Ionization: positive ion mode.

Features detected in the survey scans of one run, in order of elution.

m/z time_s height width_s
650.655 921 5.4e1 6
425.370 921 4.7e1 9
463.397 921 4.7e1 5
149.954 921 4.5e1 6
407.331 921 4.5e1 6
113.968 921 4.3e1 23
371.107 922 7.6e1 7
594.602 922 7.5e1 6
529.431 922 7.2e1 5
512.521 922 6.3e1 4
547.494 922 5.8e1 10
596.616 922 5.3e1 5
557.465 922 4.2e1 5
663.641 922 2.7e1 6
422.366 922 6.2e1 9
526.542 922 5.1e1 8
499.393 922 4.6e1 9
448.381 922 4.0e1 9
371.284 922 3.6e1 5
183.967 922 2.9e1 7
583.588 922 2.8e1 7
618.603 923 6.3e1 3
436.381 923 5.6e1 13
660.636 923 5.0e1 4
790.584 923 3.9e1 9
489.420 923 3.5e1 6
486.381 923 3.3e1 5
666.692 923 3.1e1 5
368.314 923 2.8e1 2
586.497 923 8.9e1 4
576.549 923 8.7e1 13
478.437 923 8.1e1 13
491.426 923 5.6e1 7
473.373 923 5.2e1 8
527.441 923 4.9e1 4
633.614 923 4.7e1 15
489.354 923 4.5e1 5
434.370 923 3.4e1 7
351.273 923 3.2e1 3
546.504 924 9.1e1 18
634.631 924 6.2e1 6
605.577 924 6.1e1 9
487.384 924 5.7e1 8
585.503 924 5.6e1 11
245.882 924 5.4e1 28
589.556 924 4.8e1 7
426.404 924 4.4e1 5
156.995 924 4.3e1 10
790.600 924 4.2e1 12
507.462 924 7.7e1 5
602.561 924 6.8e1 18
523.506 924 6.7e1 3
646.621 924 5.8e1 8
616.473 924 5.4e1 10
270.280 924 3.4e1 3
138.979 924 2.8e1 3
445.328 925 8.0e1 2
437.384 925 5.6e1 8
575.530 925 5.2e1 11
591.575 925 4.6e1 3
461.375 925 4.2e1 5
460.382 925 3.9e1 4
291.256 925 3.5e1 7
642.604 925 3.2e1 7
703.548 925 5.9e1 14
545.485 925 5.7e1 5
447.369 925 4.5e1 8
313.240 925 3.6e1 18
576.544 926 9.1e1 3
608.612 926 7.8e1 7
702.539 926 7.7e1 7
396.337 926 7.6e1 14
490.430 926 7.2e1 6
495.470 926 7.1e1 15
505.445 926 5.9e1 4
527.428 926 5.9e1 5
554.569 926 5.9e1 12
501.404 926 5.1e1 9
286.905 926 5.0e1 10
462.394 926 4.9e1 6
349.291 926 4.5e1 4
533.371 926 3.9e1 10
313.914 926 3.8e1 5
172.987 926 3.7e1 4
467.361 926 3.6e1 5
707.497 926 3.4e1 5
678.678 926 3.4e1 4
354.290 926 3.3e1 12
556.466 926 1.0e2 6
563.529 926 6.9e1 5
516.450 926 6.8e1 9
554.461 926 6.6e1 14
494.820 926 5.8e1 5
644.616 926 4.3e1 5
674.668 926 4.3e1 5
409.356 926 4.2e1 16
671.605 926 3.5e1 5
141.962 927 8.8e1 3
568.585 927 6.0e1 5
559.492 927 5.7e1 6
494.811 927 5.2e1 10
607.596 927 4.8e1 5
619.453 927 4.4e1 10
638.661 927 4.1e1 10
688.666 927 3.8e1 5
630.470 927 3.0e1 4
611.629 927 2.8e1 4
484.491 927 8.0e1 23
572.522 927 7.8e1 5
544.489 927 7.8e1 8
539.533 927 7.0e1 11
397.342 927 4.6e1 7
686.659 927 4.3e1 5
415.308 927 4.3e1 6
569.579 927 3.6e1 6
188.980 927 3.0e1 19
398.369 927 2.8e1 5
604.581 928 8.0e1 13
572.446 928 6.9e1 4
497.481 928 6.9e1 4
716.566 928 5.2e1 4
514.529 928 3.7e1 3
511.497 929 7.9e1 17
507.470 929 7.9e1 14
544.482 929 6.8e1 5
436.379 929 6.0e1 5
435.366 929 5.9e1 5
623.643 929 4.3e1 5
500.413 929 4.2e1 6
664.668 929 4.2e1 6
363.294 929 3.7e1 5
282.276 929 3.2e1 3
504.452 929 8.4e1 29
445.329 929 7.8e1 3
632.614 929 7.2e1 12
141.959 929 6.9e1 5
479.428 929 6.8e1 15
527.439 929 5.8e1 5
648.639 929 5.8e1 13
598.516 930 7.3e1 3
423.350 930 7.2e1 5
441.350 930 7.0e1 7
487.376 930 6.8e1 5
602.570 930 6.6e1 4
746.562 930 6.6e1 7
543.459 930 5.6e1 18
469.439 930 5.3e1 3
456.460 930 4.3e1 7
635.618 930 4.2e1 4
158.965 930 3.1e1 8
630.589 930 7.2e1 15
453.407 930 5.8e1 3
448.381 930 4.6e1 6
460.372 930 4.1e1 10
561.509 931 7.7e1 2
568.573 931 6.0e1 6
517.456 931 5.7e1 4
450.393 931 5.3e1 3
489.421 931 4.9e1 5
457.347 931 3.7e1 3
747.581 931 3.3e1 5
156.992 931 3.1e1 16
580.580 931 9.0e1 4
271.280 931 8.6e1 9
468.450 931 7.8e1 8
422.372 931 7.4e1 14
507.462 931 6.6e1 4
429.325 931 4.5e1 5
663.476 931 4.2e1 3
644.500 931 3.8e1 4
431.340 931 3.6e1 8
546.501 932 1.0e2 7
271.276 932 1.0e2 6
438.386 932 9.5e1 10
452.404 932 9.2e1 6
603.566 932 5.3e1 8
476.424 932 5.3e1 9
500.516 932 3.3e1 5
486.508 932 3.0e1 5
256.265 932 2.9e1 5
556.457 932 1.0e2 9
594.590 932 9.2e1 12
620.617 932 8.0e1 4
586.451 932 4.5e1 3
661.504 932 2.9e1 4
689.675 932 2.8e1 5
512.519 933 8.7e1 6
507.470 933 7.3e1 4
563.535 933 6.9e1 4
380.328 933 5.9e1 4
616.474 933 5.9e1 4
609.620 933 4.8e1 4
498.396 933 9.6e1 12
646.626 933 6.3e1 6
149.024 933 4.4e1 11
149.954 933 3.5e1 6
714.584 933 3.3e1 9
302.898 933 3.2e1 8
583.611 933 3.1e1 5
578.571 934 1.0e2 4
